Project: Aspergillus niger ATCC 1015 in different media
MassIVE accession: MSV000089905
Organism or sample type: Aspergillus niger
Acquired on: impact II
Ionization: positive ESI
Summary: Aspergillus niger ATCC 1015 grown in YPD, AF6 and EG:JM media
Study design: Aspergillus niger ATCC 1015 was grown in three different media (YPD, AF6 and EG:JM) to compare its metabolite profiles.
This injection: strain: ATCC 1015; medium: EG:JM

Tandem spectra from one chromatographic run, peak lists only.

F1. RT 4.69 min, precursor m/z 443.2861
185.159 -> 816;
186.163 -> 101;
187.139 -> 931;
197.124 -> 1000;
198.128 -> 245;
211.140 -> 151;
213.155 -> 495;
215.134 -> 571;
229.150 -> 666;
326.203 -> 219

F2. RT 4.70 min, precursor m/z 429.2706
116.065 -> 310;
172.127 -> 918;
173.123 -> 1000;
175.080 -> 191;
183.107 -> 214;
188.066 -> 238;
201.119 -> 520;
211.137 -> 213;
215.134 -> 631;
229.149 -> 485

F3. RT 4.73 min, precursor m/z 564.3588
131.064 -> 52;
133.080 -> 1000;
134.083 -> 64;
175.091 -> 92;
177.107 -> 786;
178.110 -> 70;
213.118 -> 29;
221.134 -> 163;
265.161 -> 52;
547.332 -> 56

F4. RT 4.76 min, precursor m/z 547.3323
133.080 -> 1000;
175.113 -> 259;
177.106 -> 870;
213.119 -> 707;
214.123 -> 267;
225.040 -> 377;
237.118 -> 227;
285.119 -> 206;
286.081 -> 345;
327.332 -> 304

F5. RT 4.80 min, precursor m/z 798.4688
133.080 -> 332;
155.065 -> 171;
177.106 -> 442;
195.118 -> 166;
199.091 -> 632;
243.119 -> 1000;
244.122 -> 160;
287.146 -> 666;
331.173 -> 298;
375.200 -> 178

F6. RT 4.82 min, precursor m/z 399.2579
171.106 -> 297;
176.122 -> 466;
194.109 -> 575;
212.121 -> 301;
229.150 -> 869;
231.131 -> 317;
271.199 -> 1000;
378.198 -> 382;
396.211 -> 246;
397.175 -> 425

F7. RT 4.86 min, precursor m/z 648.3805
133.080 -> 924;
155.064 -> 667;
173.076 -> 292;
175.090 -> 250;
177.107 -> 1000;
221.134 -> 242;
239.145 -> 264;
243.119 -> 323;
261.129 -> 281;
287.146 -> 355

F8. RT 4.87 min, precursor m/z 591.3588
133.080 -> 955;
177.106 -> 1000;
194.111 -> 390;
213.117 -> 582;
243.121 -> 232;
263.135 -> 257;
269.184 -> 269;
281.112 -> 191;
285.117 -> 178;
310.138 -> 188

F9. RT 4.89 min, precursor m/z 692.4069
133.080 -> 964;
155.065 -> 539;
173.075 -> 260;
177.107 -> 1000;
199.092 -> 263;
243.119 -> 301;
261.130 -> 303;
287.146 -> 285;
305.157 -> 307;
675.380 -> 203

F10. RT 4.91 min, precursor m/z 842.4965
133.080 -> 576;
155.064 -> 272;
177.107 -> 656;
195.119 -> 200;
199.091 -> 634;
243.119 -> 925;
287.146 -> 1000;
331.172 -> 712;
332.176 -> 208;
375.199 -> 295

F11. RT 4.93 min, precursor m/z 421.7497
166.081 -> 418;
172.127 -> 216;
194.110 -> 384;
197.087 -> 1000;
225.042 -> 214;
239.143 -> 487;
269.183 -> 396;
324.028 -> 230;
339.195 -> 422;
419.180 -> 229

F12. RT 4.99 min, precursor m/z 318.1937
128.101 -> 966;
155.100 -> 1000;
162.086 -> 420;
166.080 -> 356;
172.128 -> 642;
190.019 -> 354;
225.041 -> 616;
256.260 -> 449;
262.025 -> 656;
262.118 -> 415

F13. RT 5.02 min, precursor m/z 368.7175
133.080 -> 1000;
144.072 -> 345;
155.064 -> 525;
175.091 -> 457;
177.107 -> 786;
194.110 -> 747;
269.182 -> 617;
283.172 -> 311;
305.155 -> 345;
366.233 -> 281

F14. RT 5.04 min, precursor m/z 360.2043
124.074 -> 285;
133.080 -> 1000;
146.088 -> 156;
155.093 -> 446;
172.128 -> 127;
177.107 -> 825;
186.144 -> 113;
221.133 -> 124;
227.135 -> 122;
333.181 -> 112

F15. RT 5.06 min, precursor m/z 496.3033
133.080 -> 795;
177.107 -> 1000;
195.118 -> 779;
239.145 -> 811;
243.119 -> 952;
283.172 -> 643;
287.146 -> 870;
327.199 -> 592;
331.173 -> 560;
479.277 -> 784

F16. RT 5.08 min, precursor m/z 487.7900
133.079 -> 1000;
177.106 -> 983;
195.117 -> 485;
199.092 -> 510;
239.145 -> 646;
243.119 -> 823;
283.173 -> 460;
287.146 -> 863;
327.200 -> 583;
331.172 -> 576

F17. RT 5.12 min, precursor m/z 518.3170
133.080 -> 804;
177.107 -> 1000;
195.118 -> 802;
239.144 -> 785;
243.119 -> 790;
283.172 -> 687;
287.146 -> 860;
327.199 -> 629;
331.172 -> 530;
501.290 -> 818

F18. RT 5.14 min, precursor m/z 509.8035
133.080 -> 988;
177.107 -> 1000;
195.117 -> 724;
239.144 -> 790;
243.119 -> 715;
283.172 -> 700;
287.146 -> 768;
327.199 -> 665;
331.174 -> 481;
371.225 -> 430

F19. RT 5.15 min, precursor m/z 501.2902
133.080 -> 775;
177.106 -> 1000;
195.118 -> 539;
199.092 -> 383;
239.145 -> 599;
243.119 -> 421;
283.172 -> 454;
287.147 -> 484;
327.199 -> 383;
331.172 -> 354

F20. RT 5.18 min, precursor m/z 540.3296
133.080 -> 825;
177.107 -> 1000;
195.118 -> 720;
239.145 -> 895;
243.119 -> 770;
283.172 -> 724;
287.146 -> 796;
327.199 -> 567;
371.226 -> 540;
523.304 -> 640

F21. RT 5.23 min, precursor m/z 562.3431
133.080 -> 833;
177.107 -> 1000;
195.118 -> 625;
239.145 -> 786;
243.119 -> 619;
283.172 -> 730;
287.146 -> 662;
327.199 -> 599;
331.173 -> 526;
545.317 -> 581

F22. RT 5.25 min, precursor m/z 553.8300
133.080 -> 808;
177.107 -> 1000;
195.118 -> 686;
239.145 -> 763;
243.119 -> 622;
283.172 -> 672;
287.146 -> 689;
327.200 -> 626;
331.173 -> 525;
371.226 -> 453

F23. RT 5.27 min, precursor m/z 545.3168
133.080 -> 854;
177.107 -> 1000;
195.118 -> 296;
239.145 -> 391;
243.120 -> 354;
283.172 -> 418;
287.146 -> 311;
327.201 -> 305;
371.226 -> 250;
531.338 -> 303

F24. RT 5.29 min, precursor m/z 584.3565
133.080 -> 782;
177.107 -> 1000;
195.118 -> 489;
239.145 -> 774;
243.119 -> 508;
283.172 -> 671;
287.146 -> 565;
327.199 -> 535;
331.173 -> 464;
371.226 -> 456

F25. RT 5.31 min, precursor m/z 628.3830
133.080 -> 801;
177.107 -> 1000;
239.145 -> 644;
243.118 -> 443;
283.172 -> 641;
287.146 -> 456;
327.199 -> 507;
331.173 -> 373;
371.226 -> 453;
375.200 -> 371

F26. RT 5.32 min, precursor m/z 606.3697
133.080 -> 730;
177.107 -> 1000;
195.118 -> 415;
239.145 -> 660;
243.119 -> 450;
283.172 -> 695;
287.146 -> 537;
327.199 -> 549;
331.173 -> 442;
371.226 -> 449

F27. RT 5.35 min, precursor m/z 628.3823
133.080 -> 699;
177.107 -> 1000;
195.118 -> 394;
239.145 -> 609;
243.119 -> 416;
283.172 -> 622;
287.146 -> 492;
327.199 -> 443;
331.173 -> 396;
371.226 -> 372

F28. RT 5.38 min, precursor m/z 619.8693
133.080 -> 714;
177.107 -> 1000;
195.118 -> 317;
239.145 -> 563;
243.118 -> 353;
283.172 -> 568;
287.146 -> 507;
327.200 -> 434;
331.173 -> 401;
371.225 -> 447

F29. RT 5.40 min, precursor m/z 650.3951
133.080 -> 746;
177.107 -> 1000;
221.134 -> 383;
239.145 -> 614;
283.172 -> 639;
287.146 -> 438;
327.199 -> 521;
331.173 -> 408;
371.226 -> 378;
375.200 -> 356

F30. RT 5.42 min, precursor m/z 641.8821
133.080 -> 738;
177.107 -> 1000;
221.134 -> 426;
239.145 -> 523;
243.118 -> 347;
283.172 -> 644;
287.145 -> 370;
327.198 -> 484;
331.173 -> 360;
371.226 -> 426

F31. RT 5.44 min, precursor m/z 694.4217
133.080 -> 707;
177.107 -> 1000;
221.134 -> 360;
239.145 -> 448;
283.172 -> 485;
287.146 -> 359;
327.199 -> 448;
331.173 -> 332;
371.226 -> 303;
375.200 -> 275

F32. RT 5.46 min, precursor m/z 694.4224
133.080 -> 756;
177.107 -> 1000;
221.134 -> 452;
239.145 -> 466;
283.172 -> 605;
287.146 -> 384;
327.199 -> 498;
331.173 -> 344;
371.226 -> 415;
375.200 -> 360

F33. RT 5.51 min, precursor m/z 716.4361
133.080 -> 709;
177.107 -> 1000;
221.134 -> 353;
239.145 -> 371;
283.172 -> 530;
287.146 -> 379;
327.199 -> 447;
371.226 -> 338;
375.200 -> 307;
415.253 -> 321

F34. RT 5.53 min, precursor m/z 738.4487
133.080 -> 684;
177.107 -> 1000;
221.134 -> 469;
239.145 -> 415;
283.172 -> 572;
287.146 -> 339;
327.199 -> 471;
331.173 -> 306;
371.225 -> 449;
415.253 -> 345

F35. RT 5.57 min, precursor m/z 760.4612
133.080 -> 592;
177.107 -> 1000;
221.134 -> 389;
239.145 -> 296;
283.172 -> 529;
287.146 -> 268;
327.199 -> 480;
371.226 -> 386;
375.200 -> 347;
415.254 -> 254

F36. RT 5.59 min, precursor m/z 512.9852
133.080 -> 368;
177.107 -> 492;
221.135 -> 227;
269.183 -> 1000;
283.173 -> 204;
327.200 -> 214;
371.225 -> 248;
415.253 -> 249;
459.279 -> 196;
495.959 -> 252

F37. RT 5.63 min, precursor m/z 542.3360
133.080 -> 558;
177.107 -> 1000;
221.134 -> 633;
239.145 -> 420;
269.182 -> 418;
283.172 -> 521;
327.199 -> 446;
459.280 -> 589;
525.311 -> 480;
525.643 -> 400

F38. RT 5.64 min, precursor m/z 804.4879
133.080 -> 535;
177.107 -> 1000;
239.144 -> 281;
265.161 -> 269;
283.173 -> 457;
287.146 -> 338;
327.198 -> 434;
331.171 -> 300;
371.225 -> 342;
415.253 -> 351

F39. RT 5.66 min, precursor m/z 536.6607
133.080 -> 422;
177.106 -> 691;
221.134 -> 405;
239.144 -> 274;
269.182 -> 1000;
283.174 -> 346;
327.199 -> 474;
371.226 -> 302;
459.280 -> 292;
523.304 -> 351

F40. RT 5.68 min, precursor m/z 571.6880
133.080 -> 533;
177.107 -> 608;
221.133 -> 311;
239.144 -> 211;
269.183 -> 1000;
283.172 -> 350;
327.199 -> 249;
371.225 -> 284;
459.280 -> 300;
560.335 -> 217

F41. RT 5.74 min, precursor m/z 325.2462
154.117 -> 1000;
155.121 -> 249;
171.144 -> 130;
180.939 -> 573;
181.940 -> 102;
193.129 -> 268;
196.934 -> 367;
198.949 -> 790;
214.945 -> 217;
216.961 -> 360

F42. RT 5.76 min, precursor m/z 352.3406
134.090 -> 411;
162.085 -> 651;
172.128 -> 638;
186.144 -> 1000;
194.112 -> 380;
219.997 -> 373;
242.041 -> 390;
243.107 -> 411;
272.115 -> 373;
336.193 -> 369

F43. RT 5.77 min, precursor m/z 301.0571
132.935 -> 445;
162.908 -> 464;
182.917 -> 464;
186.144 -> 437;
194.935 -> 521;
196.935 -> 528;
198.949 -> 388;
200.929 -> 1000;
204.932 -> 597;
210.077 -> 475

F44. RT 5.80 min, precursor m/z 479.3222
172.128 -> 356;
173.131 -> 32;
183.144 -> 107;
211.139 -> 67;
269.183 -> 1000;
270.186 -> 137;
271.188 -> 22

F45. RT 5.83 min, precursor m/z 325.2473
154.117 -> 1000;
171.145 -> 191;
180.941 -> 361;
182.091 -> 211;
190.928 -> 486;
196.935 -> 347;
198.950 -> 744;
216.960 -> 349;
263.135 -> 263;
279.089 -> 377

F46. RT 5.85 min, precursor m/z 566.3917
171.144 -> 21;
172.128 -> 203;
173.130 -> 20;
197.124 -> 22;
199.139 -> 96;
227.171 -> 25;
269.183 -> 1000;
270.186 -> 163

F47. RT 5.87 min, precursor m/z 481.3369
171.142 -> 100;
172.128 -> 586;
173.131 -> 44;
183.144 -> 75;
185.160 -> 61;
211.139 -> 91;
226.059 -> 38;
269.183 -> 1000;
270.186 -> 223;
371.791 -> 46

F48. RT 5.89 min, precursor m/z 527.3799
171.144 -> 773;
172.127 -> 873;
194.112 -> 690;
283.141 -> 637;
284.143 -> 422;
311.138 -> 1000;
323.228 -> 608;
341.239 -> 384;
419.150 -> 384;
521.091 -> 549

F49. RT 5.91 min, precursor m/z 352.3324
127.087 -> 68;
185.166 -> 54;
309.295 -> 88;
311.310 -> 921;
312.314 -> 265;
313.309 -> 47;
329.321 -> 1000;
330.324 -> 258;
331.326 -> 47;
352.337 -> 362

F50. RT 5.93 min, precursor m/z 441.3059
141.953 -> 451;
169.996 -> 303;
172.127 -> 1000;
173.130 -> 299;
188.007 -> 297;
198.029 -> 475;
211.140 -> 382;
249.927 -> 277;
310.155 -> 265;
323.220 -> 265

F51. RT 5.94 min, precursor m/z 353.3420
127.088 -> 369;
185.167 -> 287;
203.178 -> 219;
211.140 -> 204;
213.198 -> 204;
309.295 -> 309;
311.311 -> 934;
312.313 -> 291;
329.321 -> 1000;
330.323 -> 288

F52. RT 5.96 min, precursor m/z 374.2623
159.107 -> 767;
183.133 -> 133;
188.160 -> 203;
208.898 -> 746;
209.898 -> 129;
226.907 -> 1000;
236.904 -> 944;
244.920 -> 299;
249.926 -> 280;
267.936 -> 153

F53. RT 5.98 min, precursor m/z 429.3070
143.113 -> 1000;
170.112 -> 580;
172.129 -> 907;
225.120 -> 617;
234.143 -> 720;
238.105 -> 534;
261.017 -> 710;
288.865 -> 647;
295.192 -> 912;
340.239 -> 611

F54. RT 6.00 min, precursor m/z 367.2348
176.138 -> 782;
183.132 -> 479;
194.111 -> 424;
200.159 -> 1000;
208.897 -> 305;
226.909 -> 380;
236.906 -> 315;
244.152 -> 462;
253.994 -> 515;
322.209 -> 693

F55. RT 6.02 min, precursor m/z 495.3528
154.117 -> 21;
172.128 -> 360;
173.131 -> 44;
199.176 -> 36;
222.144 -> 29;
227.171 -> 27;
269.183 -> 1000;
270.187 -> 101;
331.137 -> 29

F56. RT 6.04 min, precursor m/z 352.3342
136.070 -> 1000;
155.100 -> 612;
182.149 -> 498;
216.070 -> 464;
225.041 -> 914;
238.110 -> 507;
251.051 -> 612;
254.209 -> 607;
267.078 -> 541;
322.209 -> 823

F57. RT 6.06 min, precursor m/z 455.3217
143.112 -> 89;
170.114 -> 73;
172.128 -> 1000;
173.131 -> 128;
184.014 -> 71;
222.143 -> 67;
238.106 -> 67;
252.150 -> 68;
254.092 -> 105;
290.057 -> 137

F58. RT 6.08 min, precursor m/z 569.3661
172.129 -> 296;
194.110 -> 173;
200.161 -> 124;
222.143 -> 285;
227.056 -> 129;
269.183 -> 1000;
270.186 -> 134;
285.153 -> 240;
398.238 -> 762;
399.243 -> 147

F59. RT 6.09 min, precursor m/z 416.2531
172.128 -> 1000;
173.131 -> 280;
193.118 -> 160;
209.918 -> 136;
217.130 -> 269;
222.142 -> 949;
238.106 -> 154;
267.112 -> 189;
268.111 -> 140;
295.193 -> 164

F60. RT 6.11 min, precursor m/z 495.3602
269.182 -> 1000;
270.185 -> 159;
311.230 -> 142;
325.245 -> 71;
327.025 -> 46;
327.226 -> 47;
341.241 -> 141;
413.244 -> 38;
461.264 -> 86;
479.276 -> 64

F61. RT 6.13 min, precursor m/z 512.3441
171.143 -> 56;
172.128 -> 408;
200.135 -> 1000;
201.137 -> 138;
202.951 -> 82;
215.975 -> 65;
228.130 -> 609;
229.133 -> 91;
285.214 -> 68;
341.215 -> 118

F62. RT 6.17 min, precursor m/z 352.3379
140.067 -> 777;
140.981 -> 901;
154.115 -> 868;
155.101 -> 901;
185.127 -> 727;
187.117 -> 777;
197.044 -> 752;
211.139 -> 752;
238.107 -> 1000;
261.019 -> 768

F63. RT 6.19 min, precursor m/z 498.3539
154.117 -> 452;
157.128 -> 215;
171.144 -> 1000;
172.128 -> 319;
172.146 -> 119;
309.216 -> 152;
311.230 -> 185;
323.231 -> 117;
325.246 -> 162;
327.224 -> 126

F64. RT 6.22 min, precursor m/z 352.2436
127.087 -> 73;
171.151 -> 68;
241.231 -> 81;
309.293 -> 113;
311.310 -> 1000;
312.313 -> 330;
329.321 -> 999;
330.324 -> 264;
350.228 -> 67;
352.243 -> 307

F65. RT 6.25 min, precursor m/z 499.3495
154.118 -> 211;
157.127 -> 167;
171.144 -> 417;
172.128 -> 1000;
173.131 -> 136;
197.123 -> 271;
215.133 -> 201;
285.215 -> 98;
309.217 -> 112;
325.244 -> 109

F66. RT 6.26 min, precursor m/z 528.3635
154.117 -> 591;
170.112 -> 134;
171.144 -> 750;
172.128 -> 749;
225.039 -> 94;
269.182 -> 1000;
270.186 -> 158;
323.230 -> 406;
341.243 -> 336;
521.091 -> 129

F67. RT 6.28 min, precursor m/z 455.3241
155.101 -> 105;
160.977 -> 118;
169.013 -> 132;
172.128 -> 1000;
184.012 -> 117;
226.063 -> 141;
238.012 -> 114;
239.057 -> 108;
291.111 -> 129;
437.386 -> 130

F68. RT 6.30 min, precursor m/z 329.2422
170.112 -> 1000;
171.115 -> 339;
172.129 -> 384;
275.199 -> 297;
277.213 -> 763;
285.276 -> 499;
293.208 -> 475;
294.239 -> 535;
312.216 -> 759;
327.178 -> 852

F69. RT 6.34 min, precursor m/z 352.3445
127.087 -> 45;
213.198 -> 49;
227.214 -> 70;
241.230 -> 57;
259.242 -> 44;
309.295 -> 82;
311.310 -> 1000;
312.313 -> 291;
329.321 -> 796;
330.324 -> 266

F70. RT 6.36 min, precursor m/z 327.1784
154.117 -> 622;
277.212 -> 838;
285.277 -> 943;
290.207 -> 620;
291.192 -> 677;
292.224 -> 763;
293.209 -> 719;
294.240 -> 625;
325.290 -> 1000;
327.178 -> 831

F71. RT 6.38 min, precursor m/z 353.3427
212.160 -> 87;
227.214 -> 71;
241.231 -> 65;
302.058 -> 58;
309.294 -> 71;
311.310 -> 968;
312.314 -> 283;
329.321 -> 1000;
330.324 -> 219;
353.340 -> 113

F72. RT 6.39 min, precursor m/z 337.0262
170.113 -> 389;
201.952 -> 292;
207.924 -> 1000;
225.936 -> 284;
234.144 -> 387;
250.107 -> 277;
278.003 -> 387;
286.083 -> 291;
296.254 -> 327;
300.872 -> 320

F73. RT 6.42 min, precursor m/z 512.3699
154.117 -> 441;
155.120 -> 85;
171.144 -> 1000;
172.147 -> 81;
308.219 -> 53;
323.231 -> 211;
325.246 -> 181;
326.250 -> 55;
341.242 -> 129;
387.164 -> 110

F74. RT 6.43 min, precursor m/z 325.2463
154.116 -> 722;
157.096 -> 466;
163.107 -> 448;
167.911 -> 740;
171.110 -> 913;
190.927 -> 835;
198.950 -> 571;
212.964 -> 461;
279.090 -> 1000;
291.193 -> 790

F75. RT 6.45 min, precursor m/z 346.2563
132.934 -> 375;
148.929 -> 385;
155.100 -> 298;
158.925 -> 420;
171.946 -> 500;
176.925 -> 626;
189.957 -> 660;
194.936 -> 843;
204.931 -> 1000;
217.953 -> 492

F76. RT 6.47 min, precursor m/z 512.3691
154.117 -> 506;
155.120 -> 53;
171.144 -> 1000;
172.147 -> 100;
305.220 -> 61;
306.205 -> 66;
308.218 -> 56;
323.231 -> 207;
325.246 -> 167;
341.241 -> 93

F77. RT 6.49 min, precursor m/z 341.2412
132.935 -> 302;
141.085 -> 144;
154.117 -> 425;
155.100 -> 355;
170.112 -> 160;
172.128 -> 174;
176.925 -> 815;
194.936 -> 831;
204.932 -> 1000;
217.951 -> 287

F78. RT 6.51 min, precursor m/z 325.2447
149.127 -> 359;
154.116 -> 470;
167.912 -> 528;
193.116 -> 807;
198.949 -> 445;
242.796 -> 322;
275.195 -> 457;
279.092 -> 412;
281.089 -> 392;
293.208 -> 1000

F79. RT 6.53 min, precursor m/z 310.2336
155.101 -> 463;
172.127 -> 413;
212.196 -> 379;
247.202 -> 312;
275.197 -> 524;
277.214 -> 1000;
292.226 -> 368;
293.209 -> 521;
295.226 -> 299;
307.210 -> 292

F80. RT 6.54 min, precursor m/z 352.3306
154.116 -> 918;
155.120 -> 1000;
168.132 -> 738;
171.145 -> 896;
189.956 -> 924;
211.140 -> 756;
219.170 -> 896;
225.931 -> 721;
227.196 -> 668;
350.227 -> 890

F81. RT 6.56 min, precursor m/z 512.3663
154.117 -> 801;
171.144 -> 1000;
172.147 -> 240;
202.953 -> 255;
323.231 -> 271;
325.245 -> 284;
387.166 -> 629;
388.168 -> 301;
405.175 -> 257;
457.244 -> 461

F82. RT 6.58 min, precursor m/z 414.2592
172.128 -> 1000;
173.132 -> 204;
226.000 -> 194;
230.863 -> 194;
253.078 -> 281;
262.025 -> 245;
271.118 -> 198;
275.017 -> 202;
281.205 -> 245;
295.194 -> 218

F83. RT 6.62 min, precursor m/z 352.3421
127.088 -> 311;
171.151 -> 335;
194.110 -> 336;
199.182 -> 247;
211.139 -> 293;
213.200 -> 255;
241.230 -> 375;
311.311 -> 1000;
329.322 -> 835;
350.227 -> 300

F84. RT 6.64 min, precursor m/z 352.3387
154.117 -> 1000;
155.102 -> 714;
189.955 -> 680;
191.980 -> 694;
217.961 -> 646;
225.040 -> 850;
226.081 -> 633;
227.935 -> 612;
248.872 -> 640;
253.156 -> 640

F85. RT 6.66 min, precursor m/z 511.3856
154.117 -> 378;
171.144 -> 1000;
172.129 -> 862;
192.955 -> 248;
199.175 -> 273;
215.973 -> 431;
227.171 -> 516;
325.247 -> 216;
387.164 -> 960;
457.243 -> 227

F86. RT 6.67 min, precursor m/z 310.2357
133.095 -> 799;
135.112 -> 984;
141.119 -> 556;
151.106 -> 746;
161.091 -> 661;
163.108 -> 1000;
168.863 -> 995;
191.033 -> 540;
193.118 -> 735;
246.110 -> 720

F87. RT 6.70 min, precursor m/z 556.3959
182.148 -> 522;
199.176 -> 1000;
200.180 -> 81;
325.248 -> 125;
333.252 -> 156;
351.264 -> 440;
352.246 -> 249;
369.274 -> 283;
370.276 -> 90;
387.161 -> 113

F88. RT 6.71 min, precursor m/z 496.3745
154.117 -> 700;
155.119 -> 77;
171.144 -> 1000;
172.128 -> 100;
172.147 -> 102;
194.111 -> 55;
307.235 -> 63;
308.221 -> 91;
325.245 -> 323;
326.246 -> 53

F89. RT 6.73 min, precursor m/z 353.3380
171.151 -> 199;
199.183 -> 177;
227.214 -> 252;
241.231 -> 257;
261.019 -> 187;
309.295 -> 254;
311.310 -> 1000;
312.314 -> 198;
329.321 -> 612;
350.228 -> 282

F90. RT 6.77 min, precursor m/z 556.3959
154.117 -> 273;
171.144 -> 1000;
172.130 -> 181;
194.110 -> 159;
323.229 -> 239;
324.231 -> 184;
333.251 -> 165;
351.262 -> 155;
369.273 -> 281;
387.162 -> 280

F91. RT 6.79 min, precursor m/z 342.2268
155.100 -> 310;
172.127 -> 861;
217.953 -> 452;
240.228 -> 406;
277.212 -> 766;
289.177 -> 319;
291.194 -> 335;
325.290 -> 463;
327.197 -> 345;
339.298 -> 1000

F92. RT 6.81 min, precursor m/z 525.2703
136.069 -> 387;
154.116 -> 334;
171.144 -> 674;
199.139 -> 256;
235.140 -> 1000;
263.135 -> 593;
264.140 -> 251;
299.137 -> 760;
327.131 -> 313;
335.268 -> 210

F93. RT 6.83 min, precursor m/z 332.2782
123.111 -> 219;
139.107 -> 247;
149.091 -> 220;
166.896 -> 415;
172.856 -> 252;
207.923 -> 194;
215.127 -> 191;
254.866 -> 301;
261.224 -> 199;
270.238 -> 1000

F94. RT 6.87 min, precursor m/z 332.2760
120.076 -> 1000;
121.095 -> 544;
137.126 -> 594;
153.122 -> 361;
155.101 -> 332;
166.895 -> 852;
173.130 -> 321;
226.047 -> 321;
279.231 -> 406;
313.204 -> 308

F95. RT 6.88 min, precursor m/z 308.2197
121.060 -> 408;
123.074 -> 1000;
173.993 -> 382;
175.107 -> 382;
183.005 -> 399;
185.127 -> 391;
193.098 -> 386;
237.875 -> 974;
247.204 -> 562;
267.236 -> 502

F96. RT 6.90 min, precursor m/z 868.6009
140.063 -> 159;
171.146 -> 168;
194.110 -> 443;
307.234 -> 473;
324.259 -> 171;
334.233 -> 162;
341.242 -> 1000;
342.244 -> 245;
494.359 -> 400;
508.378 -> 153

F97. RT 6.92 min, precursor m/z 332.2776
121.096 -> 980;
133.095 -> 437;
135.111 -> 882;
139.107 -> 628;
149.127 -> 439;
155.101 -> 1000;
163.105 -> 427;
169.117 -> 791;
243.206 -> 743;
261.218 -> 459

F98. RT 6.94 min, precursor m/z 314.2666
133.095 -> 327;
138.985 -> 235;
147.112 -> 337;
155.101 -> 1000;
165.123 -> 352;
172.125 -> 366;
175.143 -> 319;
190.915 -> 252;
242.044 -> 401;
256.261 -> 470

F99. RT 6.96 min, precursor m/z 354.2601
241.231 -> 71;
309.295 -> 93;
311.311 -> 1000;
312.313 -> 229;
329.321 -> 966;
330.324 -> 259;
339.233 -> 91;
352.243 -> 144;
352.338 -> 404;
354.260 -> 359

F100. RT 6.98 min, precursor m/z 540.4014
154.118 -> 490;
171.143 -> 779;
182.149 -> 865;
183.152 -> 275;
199.176 -> 1000;
325.248 -> 177;
333.252 -> 346;
336.251 -> 273;
351.262 -> 380;
353.277 -> 452

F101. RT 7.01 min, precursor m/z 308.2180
117.064 -> 688;
141.085 -> 618;
149.126 -> 637;
153.018 -> 630;
155.102 -> 650;
157.958 -> 644;
164.867 -> 739;
189.122 -> 663;
237.875 -> 1000;
250.894 -> 822

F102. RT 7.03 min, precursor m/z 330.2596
121.096 -> 933;
131.079 -> 636;
135.111 -> 970;
164.866 -> 528;
165.122 -> 625;
166.896 -> 680;
179.138 -> 877;
186.143 -> 1000;
187.106 -> 606;
277.213 -> 617

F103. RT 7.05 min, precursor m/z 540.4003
154.117 -> 574;
171.144 -> 1000;
172.146 -> 187;
182.149 -> 282;
199.177 -> 312;
325.246 -> 317;
351.263 -> 265;
352.245 -> 151;
353.276 -> 174;
369.271 -> 122

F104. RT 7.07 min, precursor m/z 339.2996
121.095 -> 217;
155.100 -> 487;
172.128 -> 233;
214.052 -> 165;
224.195 -> 168;
240.228 -> 1000;
280.261 -> 749;
297.288 -> 254;
306.275 -> 305;
337.194 -> 233

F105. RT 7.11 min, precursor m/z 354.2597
145.025 -> 266;
147.113 -> 267;
155.100 -> 232;
161.126 -> 217;
219.169 -> 311;
318.240 -> 219;
321.225 -> 267;
339.235 -> 337;
352.247 -> 230;
354.260 -> 1000

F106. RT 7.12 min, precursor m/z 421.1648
170.111 -> 549;
194.111 -> 552;
225.040 -> 718;
239.145 -> 807;
250.175 -> 961;
292.036 -> 736;
339.194 -> 576;
341.196 -> 754;
357.243 -> 549;
386.198 -> 1000

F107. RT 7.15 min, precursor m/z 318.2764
203.138 -> 129;
219.170 -> 1000;
220.173 -> 165

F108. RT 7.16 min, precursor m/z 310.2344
247.201 -> 346;
275.199 -> 847;
277.213 -> 999;
279.229 -> 717;
291.193 -> 414;
293.208 -> 1000;
294.210 -> 298;
295.224 -> 349;
308.218 -> 333;
310.234 -> 846

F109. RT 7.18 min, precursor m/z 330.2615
155.101 -> 258;
172.128 -> 348;
186.143 -> 285;
261.217 -> 338;
277.213 -> 701;
278.244 -> 198;
279.229 -> 1000;
293.208 -> 224;
294.240 -> 405;
296.255 -> 492

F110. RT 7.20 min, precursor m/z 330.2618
155.101 -> 518;
167.101 -> 265;
172.128 -> 282;
186.144 -> 358;
259.202 -> 286;
261.217 -> 561;
275.197 -> 275;
277.214 -> 1000;
279.229 -> 623;
293.209 -> 467

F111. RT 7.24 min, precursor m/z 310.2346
259.203 -> 279;
275.197 -> 897;
277.213 -> 902;
279.229 -> 782;
291.192 -> 371;
292.224 -> 323;
293.208 -> 1000;
296.255 -> 283;
308.217 -> 419;
310.235 -> 281

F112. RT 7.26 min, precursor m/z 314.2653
133.096 -> 80;
149.126 -> 87;
155.101 -> 98;
189.159 -> 83;
203.139 -> 110;
212.196 -> 69;
219.170 -> 1000;
220.172 -> 143;
256.260 -> 84;
260.235 -> 69

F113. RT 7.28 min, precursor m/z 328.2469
121.095 -> 297;
132.096 -> 174;
137.090 -> 149;
141.085 -> 254;
155.101 -> 157;
175.106 -> 153;
227.196 -> 1000;
247.202 -> 202;
251.232 -> 162;
261.216 -> 164

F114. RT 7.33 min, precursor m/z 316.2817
149.090 -> 65;
169.013 -> 64;
174.907 -> 79;
183.169 -> 79;
203.139 -> 100;
219.170 -> 1000;
220.172 -> 140;
245.223 -> 91;
255.228 -> 86;
256.262 -> 72

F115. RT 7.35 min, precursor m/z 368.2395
129.047 -> 333;
194.110 -> 1000;
220.127 -> 361;
227.123 -> 792;
259.046 -> 296;
268.260 -> 644;
365.276 -> 642;
366.222 -> 673;
366.262 -> 435;
368.237 -> 936

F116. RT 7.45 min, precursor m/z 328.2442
155.101 -> 325;
172.128 -> 524;
186.143 -> 345;
275.198 -> 532;
277.213 -> 733;
279.228 -> 335;
292.223 -> 485;
293.208 -> 1000;
294.239 -> 352;
310.236 -> 375

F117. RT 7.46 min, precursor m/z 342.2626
133.094 -> 48;
135.111 -> 55;
137.091 -> 51;
149.126 -> 47;
155.100 -> 71;
183.169 -> 56;
240.228 -> 1000;
241.231 -> 257;
243.208 -> 64;
308.290 -> 153

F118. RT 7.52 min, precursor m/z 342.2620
131.079 -> 94;
135.110 -> 67;
149.127 -> 64;
155.100 -> 62;
181.080 -> 66;
200.161 -> 79;
227.197 -> 85;
240.228 -> 1000;
241.233 -> 125;
308.292 -> 119
